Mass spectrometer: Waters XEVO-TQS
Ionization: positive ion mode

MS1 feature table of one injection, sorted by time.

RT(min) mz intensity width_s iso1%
19.07 346.280 5.7e6 269 -
19.07 278.498 4.7e6 41 -
19.07 125.846 4.4e6 22 -
19.07 150.872 4.4e6 28 -
19.07 207.005 4.2e6 32 -
19.13 125.910 4.9e6 111 -
19.13 170.906 4.7e6 66 -
19.13 178.906 4.4e6 25 -
19.13 151.704 4.3e6 41 -
19.13 223.710 4.1e6 41 -
19.13 149.016 4.0e6 35 -
19.18 166.873 5.0e6 114 -
19.18 178.842 4.8e6 22 -
19.18 304.868 4.4e6 51 -
19.18 114.069 4.2e6 76 -
19.18 60.049 4.0e6 19 -
19.18 114.005 3.8e6 16 -
19.23 148.952 5.3e6 117 -
19.23 166.809 5.3e6 63 -
19.23 145.688 4.9e6 38 -
19.23 312.805 4.7e6 82 -
19.23 223.966 4.6e6 111 -
19.23 313.125 4.5e6 54 -
19.23 251.552 4.4e6 44 -
19.23 147.224 4.2e6 51 -
19.23 114.197 3.9e6 16 -
19.23 305.188 3.8e6 54 -
19.28 336.679 5.2e6 79 -
19.28 151.960 4.9e6 73 -
19.28 167.129 4.7e6 57 -
19.28 165.209 4.6e6 35 -
19.28 109.909 4.1e6 19 -
19.34 278.562 5.7e6 180 -
19.34 337.959 5.4e6 22 -
19.34 338.343 5.0e6 28 -
19.34 246.752 4.8e6 57 -
19.34 361.193 3.9e6 16 -
19.39 360.809 4.9e6 35 -
19.39 226.846 4.8e6 28 -
19.39 224.030 4.5e6 22 -
19.39 227.038 4.3e6 13 -
19.44 312.997 5.1e6 133 -
19.44 242.591 5.1e6 149 -
19.44 167.065 4.9e6 60 -
19.44 138.583 4.4e6 47 -
19.49 280.098 5.2e6 47 -
19.49 338.215 5.2e6 89 -
19.49 146.520 5.1e6 70 -
19.49 162.905 5.0e6 25 -
19.49 211.229 4.8e6 25 -
19.49 354.152 4.8e6 32 -
19.49 227.998 4.3e6 32 -
19.49 247.200 4.3e6 57 -
19.49 113.877 4.2e6 35 -
19.49 181.595 4.1e6 28 -
19.49 294.884 4.1e6 44 -
19.49 126.230 4.0e6 32 -
19.49 239.135 3.8e6 22 -
19.55 274.594 5.6e6 142 -
19.55 201.756 4.7e6 16 -
19.55 226.782 4.0e6 22 -
19.55 275.298 3.8e6 41 -
19.60 126.038 4.8e6 82 -
19.60 199.772 3.8e6 22 -
19.65 209.821 4.7e6 28 -
19.65 113.813 4.4e6 38 -
19.71 125.782 5.3e6 51 -
19.71 114.005 5.0e6 32 -
19.71 247.072 4.9e6 120 -
19.71 166.745 4.5e6 44 -
19.71 246.752 4.5e6 28 -
19.76 313.189 4.8e6 22 -
19.81 246.880 5.3e6 92 -
19.81 210.077 4.6e6 104 -
19.81 127.062 4.2e6 35 -
19.86 200.092 4.8e6 54 -
19.86 279.906 4.4e6 19 -
19.86 152.984 3.7e6 28 -
19.92 363.881 5.2e6 60 -
19.92 333.607 4.4e6 19 -
19.92 246.688 4.3e6 16 -
19.92 305.060 4.2e6 22 -
19.92 126.102 3.9e6 13 -
19.92 212.061 3.8e6 22 -
19.97 150.360 5.6e6 60 -
19.97 190.811 4.9e6 28 -
19.97 294.948 4.5e6 32 -
19.97 166.937 4.3e6 16 -
19.97 206.813 3.8e6 35 -
20.02 166.873 4.7e6 28 -
20.02 310.117 4.2e6 38 -
20.07 312.933 5.4e6 82 -
20.07 246.944 4.8e6 44 -
20.13 125.974 5.1e6 63 -
20.13 304.804 4.7e6 19 -
20.13 179.162 4.6e6 32 -
20.18 211.933 4.4e6 19 -
20.23 295.012 5.2e6 32 -
20.23 126.998 5.0e6 44 -
20.23 346.344 4.5e6 35 -
